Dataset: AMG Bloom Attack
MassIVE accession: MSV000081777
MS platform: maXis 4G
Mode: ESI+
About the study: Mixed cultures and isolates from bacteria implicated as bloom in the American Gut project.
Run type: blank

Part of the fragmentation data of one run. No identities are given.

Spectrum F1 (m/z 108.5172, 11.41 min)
77.999 5
86.005 12
87.004 49
95.012 23
96.009 100
97.012 8
99.947 7
104.017 6
105.014 22

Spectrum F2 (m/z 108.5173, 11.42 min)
86.007 20
87.003 100
90.905 4
90.946 6
95.012 18
96.009 58
99.929 5
105.014 12

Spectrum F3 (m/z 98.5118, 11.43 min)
78.000 6
86.005 13
87.005 80
96.009 100
97.011 10

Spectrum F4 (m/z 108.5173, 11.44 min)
86.007 12
87.004 100
95.011 11
96.009 83
105.014 13

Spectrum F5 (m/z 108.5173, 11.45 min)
86.008 17
87.004 61
95.010 18
96.009 100
105.014 7

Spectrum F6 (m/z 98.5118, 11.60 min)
86.007 9
87.004 93
90.946 18
95.009 11
96.008 100
97.008 13

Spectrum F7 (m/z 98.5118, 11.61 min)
87.005 51
88.005 14
90.951 11
94.996 5
96.008 100
97.010 47

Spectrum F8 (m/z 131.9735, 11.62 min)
86.097 32
89.899 27
90.945 48
97.010 100
100.015 34
103.055 32
106.007 44
108.912 49
108.954 31
111.023 67
113.950 41
117.937 35
122.017 34
131.973 57

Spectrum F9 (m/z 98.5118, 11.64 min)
77.999 8
87.004 100
88.005 33
90.903 8
92.942 9
95.014 6
96.010 75
97.008 19

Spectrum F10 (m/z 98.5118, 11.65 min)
87.004 71
90.946 13
95.012 12
96.008 100
97.007 21

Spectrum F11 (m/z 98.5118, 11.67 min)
87.005 100
88.002 25
88.954 18
95.926 5
96.010 100
97.010 11

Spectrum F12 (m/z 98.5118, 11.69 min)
87.004 98
88.004 12
96.010 100
96.087 8
97.006 12

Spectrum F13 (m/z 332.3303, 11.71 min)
91.056 11
117.058 14
134.069 13
150.996 9
169.019 9
176.107 10
207.125 10
208.854 10
219.869 11
245.852 10
248.158 17
276.878 9
308.898 15
332.328 100

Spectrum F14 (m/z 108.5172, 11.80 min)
87.004 88
95.011 20
96.008 100
97.010 16
105.014 11
107.015 9

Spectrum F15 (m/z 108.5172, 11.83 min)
87.003 24
87.103 10
95.012 16
96.008 100
97.008 12
97.895 5
98.012 14
105.006 14
106.013 10

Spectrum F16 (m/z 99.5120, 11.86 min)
87.005 28
88.003 27
89.003 26
96.011 51
97.009 100

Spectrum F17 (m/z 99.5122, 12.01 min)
78.997 5
87.004 14
88.004 23
89.001 9
90.951 5
92.951 5
96.011 23
97.009 100
98.006 33

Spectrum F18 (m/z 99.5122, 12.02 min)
87.005 32
88.003 32
89.002 4
96.009 22
97.010 100
98.006 9

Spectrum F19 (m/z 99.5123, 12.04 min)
74.937 8
87.005 11
88.004 30
96.009 16
97.009 100
98.006 10

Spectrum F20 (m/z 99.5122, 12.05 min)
88.005 31
96.009 11
97.009 100
98.007 16

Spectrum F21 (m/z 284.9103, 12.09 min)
115.966 17
116.974 35
163.962 18
210.882 28
215.883 18
228.891 39
233.897 33
235.894 28
243.873 25
251.914 21
256.892 22
259.890 21
261.895 60
279.905 100

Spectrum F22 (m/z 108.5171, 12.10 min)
85.009 11
86.007 13
87.004 100
90.903 7
92.869 14
95.010 6
96.011 42
97.008 44
98.012 29
98.945 6
105.013 16
106.017 26
106.953 4

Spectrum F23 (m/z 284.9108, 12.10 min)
115.965 43
210.878 29
211.893 37
230.892 25
233.901 26
243.881 29
251.910 67
254.907 31
256.890 38
260.893 23
261.896 100
263.883 26
279.901 82
280.899 23

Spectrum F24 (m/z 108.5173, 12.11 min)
85.008 21
86.006 19
87.004 45
88.005 22
94.007 7
95.012 21
96.010 100
97.010 65
98.013 46
98.993 8
104.013 17
105.014 21
106.015 45
107.014 19

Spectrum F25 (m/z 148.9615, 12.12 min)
77.938 4
92.945 3
93.956 5
103.953 5
105.031 6
116.961 13
116.968 18
118.968 4
126.965 10
130.957 7
134.083 5
146.972 9
148.962 100

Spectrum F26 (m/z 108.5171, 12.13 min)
79.001 13
86.006 53
87.005 83
88.004 11
90.944 11
94.012 10
95.006 20
96.008 100
97.009 63
98.015 80
102.948 11
103.016 26
106.013 67
107.017 14

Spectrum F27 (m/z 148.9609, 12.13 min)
104.047 10
116.948 6
116.971 20
118.948 6
118.966 21
125.952 8
135.986 6
148.961 100

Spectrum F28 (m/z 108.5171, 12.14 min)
77.998 7
86.007 21
87.004 88
87.986 8
94.944 7
95.011 13
96.010 100
97.009 46
98.011 53
98.952 6
103.019 8
105.013 19
106.015 68
107.010 12

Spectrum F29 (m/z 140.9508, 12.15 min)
82.028 8
90.948 10
96.967 9
102.960 8
112.958 12
115.961 8
117.931 15
117.958 21
118.966 16
119.960 11
131.976 15
132.995 10
133.968 10
140.949 100

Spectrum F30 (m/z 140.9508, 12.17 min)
83.059 11
92.948 10
101.060 13
112.962 14
115.963 17
116.971 27
117.933 25
118.940 12
118.965 25
123.086 12
128.951 22
131.972 18
132.952 11
140.951 100

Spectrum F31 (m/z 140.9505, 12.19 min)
88.955 9
96.977 12
99.057 8
103.954 9
116.975 22
117.933 15
118.943 14
118.967 17
120.951 9
126.966 9
128.953 8
132.962 9
135.956 11
140.949 100

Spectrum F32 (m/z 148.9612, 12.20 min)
90.896 7
115.956 9
116.971 80
118.023 15
118.883 6
120.084 7
120.951 11
124.949 6
133.954 13
133.979 9
134.980 11
135.965 15
141.982 9
148.963 100

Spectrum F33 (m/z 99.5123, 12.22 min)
77.988 5
78.999 4
87.004 42
88.005 27
89.002 8
90.946 8
96.010 48
97.010 100
98.007 18

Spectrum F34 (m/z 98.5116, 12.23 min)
77.999 14
86.006 6
87.005 91
88.002 15
90.947 4
92.948 6
95.012 7
96.010 100
97.010 82

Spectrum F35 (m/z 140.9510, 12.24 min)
90.943 6
96.079 8
100.072 9
100.981 10
106.018 6
112.957 6
117.946 15
118.944 5
119.948 8
131.953 10
131.969 9
133.974 15
136.952 7
140.950 100

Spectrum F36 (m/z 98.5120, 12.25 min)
77.999 9
86.005 8
87.005 57
88.005 20
88.025 5
89.941 4
90.948 12
95.011 7
96.010 100
97.009 48

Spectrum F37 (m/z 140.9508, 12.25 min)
90.955 11
96.974 7
97.969 7
100.982 9
103.955 8
114.980 9
115.964 9
116.969 7
118.943 33
128.934 9
128.965 9
129.966 9
131.959 8
140.952 100

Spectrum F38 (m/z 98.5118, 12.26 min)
74.938 5
78.000 5
86.008 14
87.005 76
87.068 5
88.006 10
90.947 4
93.921 4
96.009 100
97.011 30

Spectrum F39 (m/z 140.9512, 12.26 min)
96.972 11
97.101 12
98.986 10
100.049 11
106.016 14
114.994 13
115.966 10
117.937 8
118.947 19
119.920 10
131.951 11
131.974 12
135.954 21
140.951 100

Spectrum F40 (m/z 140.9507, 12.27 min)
82.026 3
98.932 5
106.936 6
108.956 4
115.961 5
117.937 11
118.955 4
126.946 4
128.957 11
131.980 9
133.960 4
134.013 6
136.944 4
140.950 100

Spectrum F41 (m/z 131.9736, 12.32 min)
86.098 85
88.003 29
89.957 31
90.894 30
92.948 26
97.011 60
98.005 28
100.947 39
106.013 100
113.965 91
115.959 40
121.024 39
126.925 25
131.973 63

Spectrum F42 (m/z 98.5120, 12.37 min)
79.003 8
87.004 30
89.962 7
90.948 10
94.008 10
96.010 100
96.887 7
97.011 19

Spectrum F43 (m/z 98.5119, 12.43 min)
77.995 17
86.007 23
87.004 100
88.004 28
89.949 10
90.950 11
96.010 66
97.010 9

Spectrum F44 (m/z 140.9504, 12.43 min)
85.942 9
90.948 23
98.974 9
101.948 7
102.948 13
102.972 9
112.970 8
117.945 7
125.959 8
126.048 7
131.975 14
135.958 12
136.948 8
140.950 100

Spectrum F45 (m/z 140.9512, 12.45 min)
96.081 5
97.071 8
97.968 5
105.952 5
107.016 7
112.966 5
113.966 13
117.037 6
118.917 7
118.945 5
119.014 7
119.934 6
131.972 39
140.950 100

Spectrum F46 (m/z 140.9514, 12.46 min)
90.946 30
100.916 13
108.954 20
112.047 15
113.963 47
116.001 14
118.943 34
125.958 19
126.945 16
127.942 14
128.031 25
131.973 27
136.957 16
140.952 100

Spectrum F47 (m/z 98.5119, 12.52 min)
86.009 8
87.004 75
88.024 7
95.011 6
96.009 100

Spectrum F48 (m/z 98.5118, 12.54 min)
86.006 6
87.004 82
95.012 5
96.009 100

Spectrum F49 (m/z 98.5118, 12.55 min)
77.998 4
86.003 5
87.004 69
96.009 100
97.008 4

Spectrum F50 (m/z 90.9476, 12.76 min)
86.016 15
87.003 73
87.069 17
88.023 100

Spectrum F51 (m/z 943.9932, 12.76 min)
166.044 17
190.108 13
212.918 12
328.940 13
444.741 13
508.234 13
544.114 12
578.564 13
695.549 13
792.097 17
832.155 13
849.076 12
921.985 19
943.983 100

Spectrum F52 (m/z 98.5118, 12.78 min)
78.000 7
86.006 7
87.004 100
88.025 5
90.944 10
94.007 5
96.009 90

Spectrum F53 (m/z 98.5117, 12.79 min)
78.000 5
87.004 75
90.948 7
95.009 7
96.009 100

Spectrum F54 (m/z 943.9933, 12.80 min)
329.083 13
390.891 11
454.801 15
482.004 10
535.608 15
557.126 11
560.677 10
576.405 11
622.672 12
676.528 12
783.973 10
803.563 18
922.022 24
943.983 100

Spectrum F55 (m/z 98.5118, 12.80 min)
77.997 5
86.005 4
87.004 100
95.010 5
96.009 77

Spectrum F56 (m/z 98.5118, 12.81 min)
86.007 13
87.004 77
90.949 8
94.014 6
96.009 100

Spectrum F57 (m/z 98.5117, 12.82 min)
86.005 4
87.004 81
88.023 5
90.947 6
95.010 4
96.009 100

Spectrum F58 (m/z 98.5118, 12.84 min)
77.997 7
83.049 6
87.004 100
90.946 10
95.011 6
96.010 73

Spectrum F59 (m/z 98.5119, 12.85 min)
77.999 9
86.982 6
87.004 100
88.952 7
90.942 6
95.012 13
96.009 85
97.009 5

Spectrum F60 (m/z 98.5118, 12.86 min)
77.999 9
87.004 100
90.948 5
95.007 11
96.008 90
96.130 4

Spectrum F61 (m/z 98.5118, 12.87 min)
87.004 100
90.946 5
95.012 8
96.009 45

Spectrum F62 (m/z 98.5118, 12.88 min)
78.000 5
86.008 5
87.003 83
90.944 10
96.009 100
97.010 5

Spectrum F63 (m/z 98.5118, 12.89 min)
81.937 4
86.007 15
87.004 100
88.008 5
94.013 4
95.012 9
96.010 85
97.011 5

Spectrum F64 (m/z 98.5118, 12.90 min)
78.000 4
86.005 9
87.004 100
95.017 4
96.010 91

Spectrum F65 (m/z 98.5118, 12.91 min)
86.008 12
87.005 80
90.945 11
95.012 14
96.009 100

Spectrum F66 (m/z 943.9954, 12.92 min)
188.983 9
253.081 10
267.112 14
420.811 13
458.722 10
511.834 10
595.062 13
639.351 10
681.220 10
693.705 13
788.567 10
865.460 10
929.559 10
943.984 100

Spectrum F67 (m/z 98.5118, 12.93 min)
86.007 6
87.004 47
88.003 7
90.950 5
95.011 8
95.989 5
96.010 100
97.008 11

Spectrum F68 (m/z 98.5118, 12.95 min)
76.995 6
87.003 100
88.004 8
96.010 52

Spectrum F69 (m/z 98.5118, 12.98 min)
77.998 6
86.009 8
87.005 100
87.065 5
87.084 5
88.021 5
90.942 7
91.003 5
95.012 10
96.009 72
97.006 6

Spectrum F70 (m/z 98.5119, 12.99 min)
86.001 7
87.003 100
90.948 7
95.012 12
96.010 100

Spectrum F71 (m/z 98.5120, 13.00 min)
78.001 6
86.008 9
87.004 96
88.026 7
88.951 5
90.947 10
95.008 10
96.008 100
97.011 17

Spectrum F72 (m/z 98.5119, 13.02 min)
77.995 6
87.004 78
90.951 7
95.032 9
96.010 100
96.092 6
